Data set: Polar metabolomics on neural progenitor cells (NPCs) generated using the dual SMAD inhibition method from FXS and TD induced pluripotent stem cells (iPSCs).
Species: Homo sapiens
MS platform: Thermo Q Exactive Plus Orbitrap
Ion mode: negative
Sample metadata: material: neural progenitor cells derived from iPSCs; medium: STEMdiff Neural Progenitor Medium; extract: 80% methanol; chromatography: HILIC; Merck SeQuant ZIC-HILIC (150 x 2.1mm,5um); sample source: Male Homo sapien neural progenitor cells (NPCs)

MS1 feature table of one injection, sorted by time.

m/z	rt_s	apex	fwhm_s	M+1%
123.066	457	1.7e5	7	-
279.100	457	1.3e5	19	-
241.050	457	1.3e5	19	-
240.065	457	1.3e5	11	-
321.049	457	2.0e5	10	-
197.957	458	9.0e5	17	-
326.065	458	8.5e5	9	-
233.924	458	3.3e5	21	-
328.062	458	2.9e5	10	-
200.951	458	2.7e5	14	-
213.054	458	2.3e5	17	-
243.065	458	2.0e5	29	-
204.052	458	1.7e5	9	-
187.098	458	1.6e5	9	-
238.050	458	1.4e5	7	-
358.126	458	1.3e5	21	-
346.891	459	4.7e5	17	-
344.110	459	4.5e5	11	-
276.057	459	3.0e5	19	-
199.953	460	4.5e5	16	-
251.945	460	3.7e5	17	-
348.888	460	2.0e5	17	-
112.003	460	1.5e5	7	-
286.880	461	2.9e5	14	-
288.877	461	2.7e5	11	-
280.104	461	2.7e5	13	-
140.001	461	2.5e5	14	-
72.942	461	2.3e5	13	-
112.998	461	2.3e5	23	-
292.892	461	2.2e5	19	-
399.144	461	2.2e5	14	-
250.094	461	2.2e5	14	-
236.928	461	2.1e5	14	-
70.945	461	2.0e5	13	-
134.882	463	7.6e5	20	-
112.984	463	7.1e5	19	-
252.066	463	2.3e5	24	-
248.071	463	2.2e5	10	-
346.879	463	1.5e5	11	-
306.077	464	1.1e6	20	13
172.957	464	7.6e5	24	-
162.842	464	4.1e5	23	-
108.901	464	3.9e5	24	-
364.889	464	3.6e5	20	-
241.029	464	3.2e5	7	-
205.052	464	3.0e5	7	-
268.902	464	2.7e5	6	-
310.902	464	2.7e5	21	-
189.088	464	2.2e5	7	-
110.925	464	2.1e5	6	-
163.024	464	2.1e5	7	-
396.984	464	1.9e5	6	-
293.081	464	1.5e5	9	-
387.004	464	1.4e5	9	-
360.011	464	5.8e5	4	-
239.077	464	5.1e5	17	-
438.985	464	3.9e5	3	17
471.079	464	3.5e5	5	-
382.075	464	2.5e5	6	-
377.086	464	2.2e5	23	-
464.981	464	2.1e5	9	-
327.037	464	2.1e5	9	-
470.083	464	1.7e5	6	-
364.119	464	1.6e5	6	-
549.057	464	1.4e5	6	-
412.072	464	1.4e5	6	-
265.019	464	1.4e5	6	-
104.024	465	9.6e5	13	-
84.008	465	9.6e5	13	-
172.027	465	6.8e5	13	-
84.019	465	6.7e5	13	-
168.040	465	6.2e5	13	-
211.973	465	5.9e5	6	-
123.030	465	5.8e5	17	-
299.025	465	5.7e5	4	-
156.040	465	5.5e5	14	-
167.056	465	4.9e5	17	-
130.050	465	4.6e5	38	-
182.056	465	4.6e5	20	-
164.057	465	4.1e5	11	-
186.043	465	4.0e5	13	-
244.023	465	3.9e5	8	-
139.014	465	3.6e5	14	-
225.054	465	3.3e5	6	-
202.038	465	3.1e5	6	-
72.008	465	3.0e5	21	-
245.007	465	2.7e5	8	-
135.038	465	2.5e5	23	-
507.056	465	2.4e5	4	-
268.061	465	1.8e5	4	-
231.064	465	1.7e5	6	-
254.081	465	1.7e5	4	-
255.065	465	1.5e5	21	-
237.124	466	9.1e5	27	13
293.176	466	7.9e5	10	16
328.169	466	2.6e5	27	17
246.020	466	1.7e5	4	25
298.028	466	1.6e5	3	-
142.050	467	1.0e6	28	-
88.003	467	9.2e5	23	-
85.028	467	8.6e5	50	-
145.013	467	8.4e5	48	-
105.018	467	7.6e5	27	-
160.841	467	7.3e5	9	-
162.838	467	6.5e5	34	-
347.075	467	5.7e5	10	9
146.045	467	5.5e5	14	-
169.833	467	4.5e5	6	-
83.012	467	4.3e5	40	-
158.081	467	3.6e5	16	-
144.001	467	3.1e5	17	-
73.028	467	3.1e5	52	-
189.003	467	2.7e5	6	-
269.212	467	1.6e5	34	-
369.121	467	1.6e5	14	-
197.807	468	8.9e5	10	-
199.804	468	4.3e5	7	-
295.055	468	2.3e5	5	-
253.010	469	2.4e5	6	-
116.034	470	8.4e5	58	-
195.810	470	6.2e5	11	-
211.001	470	3.7e5	11	-
306.100	470	3.5e5	11	-
102.018	471	8.9e5	37	-
193.065	471	5.8e5	10	-
119.034	471	4.1e5	28	-
171.102	471	2.8e5	20	-
249.109	471	2.4e5	10	-
322.095	471	1.4e5	7	-
377.002	471	2.0e5	8	-
310.079	471	1.9e5	8	-
399.095	471	1.6e5	7	-
353.090	473	3.6e5	10	-
143.070	473	2.0e5	20	-
94.037	473	1.8e5	10	-
209.067	473	1.7e5	11	-
387.078	473	1.4e5	8	-
239.140	473	1.3e5	24	-
298.114	473	7.2e5	9	17
382.104	473	4.0e5	8	-
271.103	473	3.2e5	7	-
109.003	474	3.1e5	13	-
158.054	474	2.0e5	14	-
178.073	474	1.9e5	11	-
207.052	474	1.7e5	10	-
211.083	474	1.5e5	7	-
122.054	474	1.4e5	10	-
190.017	475	3.5e5	13	-
166.038	475	1.9e5	10	-
182.963	475	1.8e5	10	-
124.047	475	1.7e5	13	-
445.124	475	1.3e5	10	-
341.072	475	1.3e5	11	-
283.114	476	8.5e5	8	9
318.096	477	1.1e6	11	9
188.020	477	1.0e6	13	-
387.165	477	6.9e5	8	14
292.073	477	6.5e5	10	6
256.096	477	5.8e5	11	-
139.983	477	5.8e5	14	-
254.015	477	4.2e5	14	-
144.066	477	2.0e5	17	-
129.029	477	1.9e5	10	-
130.086	478	9.9e5	110	-
242.080	478	7.5e5	11	-
116.070	478	7.1e5	72	-
112.050	478	4.4e5	23	-
197.021	478	4.4e5	11	-
76.987	478	2.3e5	16	-
127.014	478	2.0e5	13	-
217.084	478	2.0e5	8	-
134.054	478	1.9e5	7	-
164.071	478	1.7e5	17	-
168.077	478	1.7e5	14	-
212.065	478	1.6e5	10	-
163.050	478	1.5e5	6	-
192.088	478	1.5e5	10	-
209.989	478	1.2e5	11	-
154.061	480	1.0e6	20	-
366.109	480	9.3e5	23	-
310.126	480	6.2e5	11	10
157.086	480	2.5e5	24	-
100.984	480	2.4e5	20	-
126.055	480	1.7e5	20	-
282.065	480	1.6e5	19	-
190.035	481	6.1e5	41	-
166.053	481	4.5e5	24	-
118.003	481	3.5e5	10	-
220.083	481	3.0e5	7	-
547.169	481	2.0e5	11	20
156.066	481	1.6e5	8	-
96.044	481	1.6e5	11	-
295.007	481	1.5e5	11	-
293.010	481	3.8e5	10	-
445.083	481	1.8e5	16	17
224.065	481	1.3e5	10	-
71.012	482	9.7e5	31	-
427.126	482	2.5e5	24	14
280.030	482	2.1e5	9	-
382.551	482	1.5e5	13	23
113.023	484	1.1e6	30	-
363.110	484	1.7e5	8	-
74.992	484	1.7e5	20	-
234.015	484	1.4e5	8	-
364.106	484	7.1e5	8	-
307.115	485	8.1e5	10	11
132.867	485	6.0e5	41	-
244.988	485	2.0e5	7	-
397.080	485	2.0e5	14	-
262.051	485	1.7e5	8	-
170.996	485	1.4e5	7	-
358.008	485	1.3e5	7	-
294.029	486	5.0e5	11	-
203.020	487	8.3e5	10	-
76.003	487	6.3e5	8	-
242.991	487	4.9e5	20	-
319.027	487	3.8e5	6	-
220.084	487	3.5e5	7	-
205.017	487	3.1e5	10	-
288.076	487	3.0e5	7	-
239.064	487	1.6e5	4	-
368.084	487	1.4e5	6	-
385.147	487	1.8e5	7	-
335.095	487	1.3e5	6	25
117.020	488	1.1e6	6	-
140.045	488	1.1e6	8	-
178.061	488	1.0e6	7	-
174.066	488	1.0e6	8	-
193.072	488	1.0e6	6	-
203.093	488	1.0e6	7	-
160.062	488	9.9e5	7	-
159.030	488	9.6e5	7	-
89.013	488	9.5e5	7	-
120.019	488	9.3e5	10	-
108.038	488	8.9e5	10	-
203.057	488	8.8e5	7	-
241.084	488	8.6e5	4	-
191.093	488	8.6e5	7	-
196.062	488	8.5e5	7	-
211.073	488	8.5e5	8	-
200.057	488	8.3e5	8	-
119.060	488	8.1e5	17	-
132.019	488	7.8e5	7	-
135.019	488	7.8e5	7	-
137.046	488	7.7e5	7	-
243.100	488	7.7e5	7	-
142.040	488	7.5e5	7	-
158.035	488	7.5e5	7	-
164.082	488	7.4e5	10	-
115.014	488	7.4e5	7	-
230.104	488	7.3e5	4	-
169.051	488	6.9e5	8	-
190.061	488	6.8e5	6	-
172.051	488	6.8e5	6	-
237.089	488	6.8e5	9	-
155.035	488	6.8e5	7	-
229.084	488	6.8e5	7	-
110.023	488	6.7e5	90	-
151.061	488	6.6e5	7	-
177.041	488	6.3e5	10	-
231.099	488	6.3e5	8	5
149.035	488	6.3e5	7	-
98.035	488	6.2e5	10	-
176.082	488	6.0e5	8	-
255.100	488	6.0e5	8	5
187.073	488	5.9e5	7	-
213.078	488	5.9e5	6	-
188.093	488	5.9e5	7	-
201.089	488	5.8e5	7	-
242.105	488	5.7e5	4	-
217.073	488	5.7e5	7	-
185.046	488	5.6e5	8	-
240.089	488	5.5e5	5	-
182.046	488	5.4e5	6	-
219.088	488	5.3e5	6	-
230.068	488	5.3e5	3	-
97.003	488	5.2e5	7	-
239.105	488	5.1e5	10	-
117.045	488	5.1e5	8	-
218.104	488	5.1e5	10	-
94.040	488	5.1e5	7	-
87.044	488	5.0e5	31	-
215.093	488	5.0e5	7	-
123.030	488	4.9e5	7	-
223.073	488	4.8e5	6	-
206.068	488	4.8e5	6	-
180.077	488	4.8e5	7	-
252.100	488	4.6e5	4	-
227.105	488	4.6e5	4	-
246.100	488	4.6e5	4	-
244.084	488	4.6e5	8	-
224.094	488	4.5e5	8	-
170.046	488	4.4e5	10	-
212.057	488	4.4e5	7	-
126.018	488	4.4e5	7	-
197.083	488	4.4e5	8	-
189.041	488	4.3e5	10	-
172.070	488	4.3e5	8	-
182.056	488	4.3e5	8	-
207.088	488	4.2e5	6	-
231.089	488	4.2e5	3	-
126.030	488	4.1e5	10	-
174.041	488	4.1e5	6	-
155.045	488	4.1e5	7	-
190.081	488	4.0e5	6	-
72.992	488	4.0e5	55	-
144.019	488	3.9e5	6	-
95.060	488	3.9e5	20	-
158.054	488	3.9e5	8	-
269.116	488	3.9e5	8	-
215.057	488	3.9e5	6	-
147.055	488	3.9e5	8	-
79.029	488	3.7e5	10	-
141.066	488	3.5e5	8	-
106.036	488	3.5e5	6	-
119.035	488	3.4e5	11	-
178.073	488	3.4e5	8	-
234.099	488	3.4e5	3	-
164.057	488	3.4e5	6	-
93.044	488	3.4e5	8	-
227.069	488	3.3e5	4	-
129.029	488	3.3e5	6	-
256.084	488	3.2e5	4	-
108.032	488	3.2e5	6	-
282.111	488	3.2e5	4	-
180.041	488	3.2e5	6	-
215.068	488	3.1e5	10	-
192.077	488	3.1e5	10	-
271.095	488	3.1e5	7	-
258.100	488	2.9e5	9	-
84.044	488	2.8e5	17	-
226.109	488	2.8e5	6	-
238.084	488	2.7e5	4	-
194.056	488	2.6e5	7	-
139.014	488	2.6e5	10	-
188.082	488	2.6e5	8	-
186.067	488	2.5e5	6	-
244.120	488	2.5e5	4	-
112.003	488	2.5e5	6	-
151.069	488	2.4e5	10	-
294.111	488	2.4e5	17	-
223.083	488	2.4e5	3	-
308.127	488	2.3e5	4	-
296.127	488	2.3e5	4	-
222.078	488	2.3e5	7	-
285.111	488	2.3e5	7	-
283.095	488	2.2e5	7	-
227.093	488	2.2e5	6	-
204.052	488	2.1e5	6	-
280.096	488	2.1e5	7	-
156.040	488	2.1e5	10	-
221.104	488	2.1e5	4	-
238.073	488	2.0e5	4	-
170.072	488	1.9e5	6	-
275.089	488	1.9e5	14	-
250.085	488	1.9e5	4	-
260.115	488	1.9e5	4	-
274.095	488	1.9e5	4	-
287.126	488	1.9e5	4	-
234.063	488	1.8e5	4	-
245.116	488	1.8e5	6	-
228.052	488	1.8e5	4	-
289.106	488	1.8e5	4	-
248.115	488	1.7e5	4	-
243.089	488	1.7e5	6	-
271.131	488	1.7e5	7	-
247.084	488	1.6e5	4	-
265.085	488	1.6e5	6	-
362.078	488	7.7e5	7	-
352.089	488	3.0e5	7	-
329.087	488	1.2e5	14	-
108.011	490	9.7e5	13	-
276.064	490	8.1e5	7	6
104.024	490	6.7e5	8	-
158.071	490	6.2e5	8	-
80.964	490	6.1e5	56	-
165.018	490	4.8e5	13	-
84.019	490	4.8e5	8	-
134.864	490	4.2e5	34	-
459.170	490	3.9e5	9	29
160.070	490	3.5e5	8	-
830.155	490	2.8e5	6	-
241.012	490	2.7e5	8	-
216.052	490	2.5e5	7	-
92.013	490	2.4e5	6	-
127.014	490	2.4e5	7	-
137.071	490	2.3e5	11	-
248.079	490	2.3e5	4	-
356.150	490	1.9e5	7	-
336.105	490	1.9e5	12	-
261.111	490	1.8e5	4	-
279.100	490	1.8e5	7	-
224.058	490	1.7e5	4	-
282.029	490	1.7e5	8	-
444.115	490	1.4e5	8	-
272.115	490	1.4e5	4	-
337.089	490	1.1e6	8	16
481.165	490	2.7e5	10	22
423.096	490	2.3e5	10	16
422.121	490	1.6e5	7	-
